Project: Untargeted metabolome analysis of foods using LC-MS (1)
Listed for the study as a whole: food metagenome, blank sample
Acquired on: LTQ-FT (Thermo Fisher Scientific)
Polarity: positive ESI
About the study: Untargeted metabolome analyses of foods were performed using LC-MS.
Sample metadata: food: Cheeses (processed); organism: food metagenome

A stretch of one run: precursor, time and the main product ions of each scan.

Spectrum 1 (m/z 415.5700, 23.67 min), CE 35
409.752[32.20]; 407.837[6.69]; 406.976[19.04]; 403.846[51.81]; 400.922[12.89]; 400.129[12.48]; 397.982[12.32]; 396.782[22.30]; 393.210[7.37]; 392.382[6.88]; 389.954[5.99]; 388.467[5.47]; 387.810[21.69]; 385.224[18.24]; 373.103[7.42]; 372.086[6.77]; 364.804[18.51]; 363.825[100.00]; 358.082[13.59]; 356.891[23.55]; 355.819[35.11]; 346.662[6.48]; 341.966[7.62]; 322.976[5.76]; 316.324[13.20]; 315.216[44.41]; 314.122[32.37]; 300.838[5.23]; 297.348[9.54]; 291.051[19.41]; 244.259[50.93]; 226.256[19.08]; 216.227[16.47]; 183.106[7.38]; 157.022[49.63]; 129.069[50.05]

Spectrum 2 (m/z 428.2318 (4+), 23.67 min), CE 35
734.250[3.79]; 568.925[38.48]; 565.277[49.54]; 559.761[6.27]; 556.363[4.86]; 527.986[49.12]; 522.315[39.09]; 513.305[3.03]; 507.233[5.25]; 504.897[5.40]; 489.916[100.00]; 484.051[4.87]; 469.950[4.32]; 464.134[5.08]; 456.416[9.70]; 431.940[5.00]; 419.713[7.90]; 417.099[47.17]; 412.775[4.63]; 396.267[8.32]; 391.988[49.24]; 385.876[4.64]; 384.986[27.54]; 380.660[17.81]; 379.868[12.01]; 244.084[5.75]; 227.159[3.32]

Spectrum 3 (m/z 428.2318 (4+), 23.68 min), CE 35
569.547[14.29]; 568.886[34.89]; 565.374[49.07]; 559.910[7.52]; 556.435[5.25]; 528.048[47.49]; 527.409[3.02]; 522.351[44.41]; 509.244[3.44]; 507.496[3.79]; 489.928[100.00]; 484.199[7.40]; 470.037[5.52]; 464.213[5.97]; 456.561[11.19]; 431.929[7.26]; 419.662[3.72]; 417.220[50.00]; 412.867[5.63]; 396.245[8.23]; 392.001[57.62]; 387.878[3.49]; 385.946[4.79]; 385.017[28.22]; 380.753[17.03]; 379.904[16.30]; 373.426[3.21]; 367.661[5.54]; 347.300[3.83]; 338.369[3.58]; 337.106[3.98]; 244.199[6.44]; 227.084[3.84]

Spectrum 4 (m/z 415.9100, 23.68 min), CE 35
409.718[37.38]; 407.704[100.00]; 406.705[25.34]; 404.262[62.60]; 399.718[12.87]; 398.709[61.96]; 396.930[14.56]; 394.305[8.15]; 391.433[5.46]; 387.888[11.83]; 386.323[6.82]; 385.307[7.04]; 380.803[5.33]; 374.332[6.89]; 372.008[6.32]; 369.351[13.82]; 365.393[7.03]; 364.730[22.77]; 363.761[83.45]; 356.043[21.63]; 341.735[30.98]; 328.268[12.85]; 315.282[24.60]; 314.258[17.05]; 311.342[5.35]; 297.120[6.24]; 291.163[17.70]; 257.252[6.28]; 247.180[86.77]; 244.206[19.32]; 216.147[12.44]; 199.980[50.15]; 183.046[18.71]; 166.028[13.60]; 156.984[29.81]; 128.988[47.53]

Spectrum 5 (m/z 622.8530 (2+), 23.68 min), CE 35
1088.768[12.24]; 1002.652[32.67]; 1001.576[100.00]; 983.732[6.67]; 931.641[10.23]; 930.436[26.81]; 912.452[4.47]; 874.633[13.29]; 873.557[46.88]; 845.574[5.76]; 799.635[6.13]; 775.561[18.30]; 774.490[51.95]; 728.660[5.28]; 710.555[6.88]; 647.368[4.74]; 646.530[14.10]; 614.105[56.20]; 605.711[22.31]; 604.791[13.48]; 599.523[7.01]; 589.614[3.59]; 559.367[10.44]; 550.265[4.25]; 545.049[60.84]; 518.377[4.76]; 517.224[6.51]; 501.397[14.32]; 471.362[22.60]; 453.420[6.47]; 446.141[10.24]; 372.350[7.86]; 315.135[8.98]; 244.154[10.97]; 226.164[9.12]; 216.122[11.22]

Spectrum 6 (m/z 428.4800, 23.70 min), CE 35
419.783[12.92]; 417.130[89.50]; 413.785[3.61]; 412.843[8.36]; 392.008[100.00]; 390.454[4.68]; 388.040[6.13]; 385.849[11.84]; 384.968[55.22]; 380.695[24.73]; 379.828[30.18]; 374.123[4.32]; 373.318[3.26]; 367.717[7.15]; 347.309[3.22]; 338.378[6.86]; 337.048[6.22]; 244.188[6.71]; 227.111[4.10]; 148.002[3.59]

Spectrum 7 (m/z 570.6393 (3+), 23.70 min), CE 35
775.603[3.09]; 774.473[4.16]; 735.106[5.97]; 734.263[89.89]; 725.283[11.33]; 693.510[9.12]; 675.467[3.43]; 647.242[44.17]; 638.300[5.15]; 559.484[3.43]; 522.454[8.07]; 521.627[15.06]; 513.041[100.00]; 509.645[20.92]; 507.200[15.89]; 489.476[4.27]; 464.208[6.56]; 244.185[12.98]

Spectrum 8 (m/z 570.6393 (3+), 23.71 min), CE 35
735.113[13.90]; 734.227[83.25]; 725.327[14.27]; 693.529[5.13]; 675.497[3.47]; 648.193[5.71]; 647.230[32.57]; 556.414[4.17]; 522.096[15.48]; 521.302[5.62]; 516.391[5.79]; 513.008[100.00]; 510.078[4.04]; 509.396[9.61]; 507.798[5.04]; 507.053[8.78]; 244.096[9.72]

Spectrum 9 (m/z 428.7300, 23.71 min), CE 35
420.284[14.84]; 417.658[22.72]; 417.044[82.57]; 396.161[9.06]; 391.900[100.00]; 390.286[3.67]; 388.091[4.18]; 386.093[4.90]; 385.138[59.38]; 381.319[7.35]; 379.801[32.35]; 374.103[5.41]; 373.315[7.76]; 367.651[6.31]; 356.272[4.26]; 348.746[4.58]; 347.300[8.28]; 338.329[3.32]; 337.071[4.26]; 278.966[5.79]; 244.122[6.93]; 227.033[7.91]

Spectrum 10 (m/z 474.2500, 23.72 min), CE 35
457.278[12.26]; 456.182[78.56]; 439.161[13.61]; 438.168[7.53]; 342.061[72.71]; 324.049[27.95]; 297.230[4.05]; 295.914[3.29]; 246.117[100.00]; 229.104[27.29]; 228.251[4.21]

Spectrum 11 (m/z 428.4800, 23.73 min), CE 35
417.190[57.62]; 412.836[6.70]; 396.307[13.55]; 392.658[4.65]; 391.979[100.00]; 388.053[4.88]; 385.925[10.65]; 385.043[33.23]; 380.672[30.13]; 379.723[25.34]; 374.266[3.17]; 373.419[4.58]; 356.234[3.20]; 338.254[4.17]; 337.006[10.66]; 244.122[5.44]; 227.181[5.51]

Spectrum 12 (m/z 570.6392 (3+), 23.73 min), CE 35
774.408[3.07]; 735.153[7.84]; 734.254[89.11]; 725.211[10.48]; 693.437[6.48]; 675.479[3.34]; 648.030[3.22]; 647.210[45.75]; 555.932[5.01]; 522.484[5.60]; 521.771[10.94]; 516.383[4.11]; 513.882[3.55]; 512.943[100.00]; 509.537[13.26]; 507.119[10.21]; 500.869[3.80]; 464.155[4.71]; 452.445[3.39]; 244.143[11.14]

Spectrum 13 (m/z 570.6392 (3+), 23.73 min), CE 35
774.554[3.45]; 735.038[12.26]; 734.260[71.44]; 725.679[5.43]; 725.015[4.38]; 720.216[3.57]; 693.432[7.74]; 648.153[4.89]; 647.308[33.79]; 556.262[3.29]; 522.543[7.54]; 521.708[6.15]; 516.627[3.44]; 513.002[100.00]; 509.579[13.62]; 507.113[9.86]; 464.330[8.63]; 244.160[10.78]

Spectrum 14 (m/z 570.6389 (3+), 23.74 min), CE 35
774.491[3.20]; 734.609[44.73]; 734.003[54.79]; 725.243[12.13]; 693.473[8.58]; 690.609[3.18]; 647.234[50.39]; 556.272[3.93]; 522.192[12.43]; 521.485[3.00]; 516.452[3.30]; 512.948[100.00]; 509.528[15.00]; 507.143[10.12]; 464.128[4.78]; 244.172[9.92]

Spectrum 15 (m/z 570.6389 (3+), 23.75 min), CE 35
734.721[47.22]; 734.073[46.53]; 725.292[14.14]; 693.419[7.62]; 648.170[4.70]; 647.287[40.58]; 559.311[3.24]; 556.460[3.01]; 522.253[10.79]; 513.002[100.00]; 510.089[4.20]; 509.407[9.63]; 507.214[8.29]; 464.158[5.27]; 452.461[3.43]; 244.119[10.72]

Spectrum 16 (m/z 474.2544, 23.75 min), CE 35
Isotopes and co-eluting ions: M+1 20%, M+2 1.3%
457.282[11.96]; 456.191[76.95]; 439.246[14.21]; 438.117[6.02]; 342.160[77.73]; 324.020[26.15]; 297.048[3.96]; 296.178[4.39]; 246.158[100.00]; 229.035[29.83]; 228.231[3.44]

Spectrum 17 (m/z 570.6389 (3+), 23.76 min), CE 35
774.415[4.42]; 735.229[11.29]; 734.280[77.88]; 725.723[5.69]; 725.076[6.43]; 693.448[7.94]; 648.190[6.07]; 647.265[35.25]; 522.386[13.27]; 513.033[100.00]; 509.569[16.42]; 507.298[10.89]; 244.215[9.57]

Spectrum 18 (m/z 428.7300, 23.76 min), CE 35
419.740[10.14]; 417.144[70.61]; 414.078[3.46]; 413.069[12.85]; 399.872[4.10]; 398.124[3.20]; 396.981[5.37]; 396.293[16.54]; 392.898[9.00]; 391.958[100.00]; 389.685[3.77]; 387.159[5.65]; 385.904[7.25]; 385.017[73.68]; 380.864[22.79]; 379.909[46.07]; 373.731[6.59]; 370.366[3.85]; 367.734[9.19]; 363.797[3.62]; 356.264[5.66]; 339.273[4.03]; 338.346[6.67]; 337.169[15.71]; 260.840[4.45]; 227.138[8.07]; 147.996[4.88]; 147.065[3.39]

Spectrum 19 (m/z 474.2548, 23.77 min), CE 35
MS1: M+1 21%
457.284[15.95]; 456.193[81.69]; 439.238[10.58]; 438.191[7.83]; 342.063[75.39]; 324.055[26.86]; 297.107[3.75]; 295.903[4.90]; 246.154[100.00]; 229.013[37.18]; 211.012[4.09]; 201.196[3.23]

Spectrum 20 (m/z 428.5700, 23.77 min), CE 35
420.313[7.30]; 417.165[72.75]; 412.815[5.13]; 396.272[12.23]; 392.724[4.38]; 391.980[100.00]; 390.772[3.47]; 385.834[14.00]; 384.913[46.41]; 380.788[37.43]; 379.799[23.77]; 374.286[6.63]; 367.931[5.97]; 338.363[3.19]; 337.061[6.05]; 327.740[3.99]; 244.146[6.12]; 227.079[6.95]; 148.034[3.82]

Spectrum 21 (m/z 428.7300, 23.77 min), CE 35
419.800[23.62]; 417.677[22.62]; 417.051[76.95]; 396.250[16.80]; 393.374[7.95]; 392.097[100.00]; 390.404[7.10]; 386.245[5.94]; 384.891[36.60]; 379.798[31.71]; 373.820[7.20]; 370.882[8.29]; 370.265[5.69]; 367.808[4.03]; 356.276[8.05]; 347.414[3.51]; 341.363[3.52]; 336.951[11.59]; 334.658[3.78]; 327.870[7.43]; 244.137[8.09]; 227.135[4.64]; 226.264[3.87]

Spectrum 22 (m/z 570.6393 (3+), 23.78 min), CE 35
735.232[12.51]; 734.291[69.24]; 725.330[10.27]; 693.421[4.52]; 647.709[18.01]; 647.062[22.88]; 556.377[3.94]; 522.105[6.70]; 513.048[100.00]; 509.523[10.77]; 507.081[10.24]; 464.489[5.29]; 244.201[9.91]

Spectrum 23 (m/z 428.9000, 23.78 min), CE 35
417.300[94.97]; 416.655[7.63]; 412.773[3.22]; 407.986[6.49]; 399.855[4.26]; 396.110[10.49]; 392.850[4.78]; 392.083[100.00]; 386.126[12.26]; 385.141[61.08]; 382.172[3.35]; 380.714[34.16]; 379.758[30.20]; 373.691[5.26]; 367.780[4.91]; 356.199[5.76]; 347.379[4.76]; 338.416[6.38]; 336.966[8.78]; 244.179[6.74]; 227.192[7.72]

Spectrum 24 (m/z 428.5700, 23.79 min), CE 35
419.761[16.76]; 417.197[100.00]; 407.708[4.15]; 396.390[12.02]; 392.053[99.66]; 390.450[4.56]; 385.891[11.17]; 385.111[43.48]; 381.356[11.43]; 379.791[24.23]; 373.334[5.51]; 370.110[4.24]; 367.769[4.61]; 339.828[3.47]; 338.388[6.92]; 336.943[5.22]; 327.704[4.57]; 278.799[3.41]; 244.186[6.30]; 227.120[6.52]; 147.998[3.29]

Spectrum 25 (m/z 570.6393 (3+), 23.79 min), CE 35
734.729[40.04]; 734.007[39.92]; 726.139[3.40]; 725.293[8.89]; 693.415[6.04]; 647.693[17.47]; 647.053[17.66]; 522.387[9.59]; 513.027[100.00]; 509.585[14.47]; 507.206[11.87]; 464.161[4.16]; 452.614[3.08]; 244.166[8.12]

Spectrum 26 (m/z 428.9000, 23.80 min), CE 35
419.850[8.32]; 417.374[72.36]; 416.750[7.14]; 413.076[3.98]; 407.884[4.24]; 396.359[6.68]; 392.092[100.00]; 386.136[8.47]; 385.058[53.08]; 380.787[28.49]; 379.830[23.03]; 373.690[6.44]; 367.731[3.44]; 356.235[3.46]; 337.097[8.23]; 327.845[3.39]; 244.196[5.38]; 227.166[3.63]; 147.973[3.11]

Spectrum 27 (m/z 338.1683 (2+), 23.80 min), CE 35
528.374[100.00]; 399.267[7.82]; 329.152[20.40]; 320.211[5.18]; 148.029[15.61]

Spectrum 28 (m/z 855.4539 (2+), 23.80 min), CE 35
1466.851[6.16]; 1379.862[3.84]; 1293.096[3.83]; 1031.680[7.77]; 1017.662[7.34]; 903.569[3.86]; 847.195[4.97]; 846.513[9.21]; 837.786[3.26]; 774.508[4.25]; 768.725[100.00]; 760.600[8.34]; 759.901[17.03]; 734.231[24.43]; 725.148[3.67]; 693.419[4.80]; 679.499[5.47]; 675.346[3.21]; 647.137[20.54]; 556.488[3.10]

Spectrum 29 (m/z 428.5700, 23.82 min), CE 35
417.166[57.57]; 413.459[6.92]; 412.821[6.59]; 407.732[4.90]; 395.946[4.47]; 393.353[3.41]; 392.086[100.00]; 390.438[3.90]; 387.878[3.70]; 385.442[24.95]; 384.818[17.71]; 380.757[19.07]; 379.872[29.66]; 370.415[3.14]; 347.219[9.93]; 340.114[6.19]; 337.025[5.91]; 244.080[3.29]; 227.236[4.67]

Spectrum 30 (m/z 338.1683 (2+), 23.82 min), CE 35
528.373[100.00]; 399.365[6.55]; 329.171[18.84]; 320.154[3.83]; 148.042[15.09]

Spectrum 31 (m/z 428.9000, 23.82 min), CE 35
419.983[12.04]; 416.938[62.70]; 413.718[7.57]; 412.679[5.82]; 407.707[9.03]; 396.182[7.72]; 392.046[100.00]; 388.295[5.53]; 385.845[17.47]; 384.977[55.57]; 381.371[18.99]; 379.704[34.08]; 376.201[3.06]; 367.777[10.10]; 356.297[3.82]; 340.657[3.29]; 338.291[8.23]; 337.023[13.50]; 278.760[4.15]; 244.182[5.02]; 227.200[7.22]; 148.074[3.89]; 147.159[3.40]

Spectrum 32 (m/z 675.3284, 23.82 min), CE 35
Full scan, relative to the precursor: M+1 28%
658.424[100.00]; 657.663[26.68]; 640.573[5.25]; 546.373[34.16]; 529.344[8.91]; 528.379[60.21]; 511.367[15.98]; 500.404[8.78]; 399.301[7.45]; 382.325[4.47]; 286.185[3.55]; 269.115[4.11]; 241.217[3.81]

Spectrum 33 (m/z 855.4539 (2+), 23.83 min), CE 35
1467.974[3.60]; 1466.907[5.65]; 1292.859[3.39]; 1154.706[3.53]; 1032.602[3.38]; 1031.612[6.39]; 1017.611[7.88]; 846.759[12.30]; 837.932[5.51]; 782.833[3.36]; 774.603[3.45]; 768.714[100.00]; 760.708[4.64]; 759.923[21.90]; 734.172[19.32]; 725.026[3.11]; 693.437[4.84]; 679.383[4.86]; 647.211[14.64]; 638.460[3.45]

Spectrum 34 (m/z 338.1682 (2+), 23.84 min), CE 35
528.375[100.00]; 399.375[9.86]; 329.136[22.64]; 320.215[4.38]; 147.960[16.38]

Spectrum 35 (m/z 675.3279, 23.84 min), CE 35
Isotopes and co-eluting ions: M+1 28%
659.486[4.15]; 658.446[100.00]; 657.680[25.71]; 640.507[3.34]; 546.423[40.75]; 529.343[9.88]; 528.371[48.73]; 511.345[18.69]; 500.392[9.12]; 483.445[3.12]; 399.412[9.20]; 382.287[5.34]; 286.170[3.99]; 269.176[5.28]; 241.211[3.78]

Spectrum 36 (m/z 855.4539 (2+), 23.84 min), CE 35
1466.905[6.31]; 1292.836[3.22]; 1154.664[3.28]; 1031.611[7.25]; 1017.673[5.34]; 846.820[12.10]; 837.919[4.65]; 807.665[3.00]; 774.477[3.43]; 768.750[100.00]; 760.279[18.10]; 759.560[8.11]; 734.757[4.56]; 734.025[12.30]; 693.563[4.13]; 679.412[5.12]; 647.248[13.51]

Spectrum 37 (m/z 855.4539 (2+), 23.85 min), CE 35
1467.843[3.60]; 1466.949[5.44]; 1154.694[3.45]; 1031.752[5.21]; 1018.512[3.31]; 1017.627[5.31]; 846.816[17.41]; 838.420[3.34]; 782.638[3.18]; 769.728[9.84]; 768.822[100.00]; 760.288[18.21]; 759.558[4.54]; 734.765[7.86]; 734.060[13.95]; 725.742[3.21]; 693.423[3.75]; 679.380[4.75]; 647.282[17.16]

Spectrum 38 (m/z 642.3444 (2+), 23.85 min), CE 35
1049.638[7.28]; 936.548[3.93]; 912.601[5.32]; 911.636[9.67]; 894.693[4.42]; 893.645[9.25]; 808.385[3.24]; 633.672[100.00]; 624.894[7.73]; 574.110[33.28]; 568.953[5.33]; 560.080[5.34]; 373.286[12.16]; 235.133[3.09]

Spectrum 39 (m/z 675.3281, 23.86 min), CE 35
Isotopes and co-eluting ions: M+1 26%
659.465[3.49]; 658.431[100.00]; 657.502[22.61]; 640.554[3.75]; 546.504[35.72]; 529.436[10.79]; 528.365[50.59]; 511.302[13.00]; 500.314[8.57]; 483.309[5.33]; 399.286[7.17]; 382.353[4.61]; 286.207[3.37]; 269.137[4.91]; 241.100[3.92]

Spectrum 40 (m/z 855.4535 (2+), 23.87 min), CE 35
1467.908[3.15]; 1466.909[3.85]; 1379.931[3.89]; 1155.725[3.24]; 1031.616[5.54]; 1018.747[3.02]; 1017.713[8.49]; 846.821[18.07]; 838.230[5.87]; 769.654[10.99]; 768.764[100.00]; 760.661[8.59]; 759.915[18.73]; 734.727[9.21]; 733.996[12.73]; 725.378[3.51]; 693.468[4.86]; 679.340[3.93]; 647.301[15.73]; 556.421[3.11]
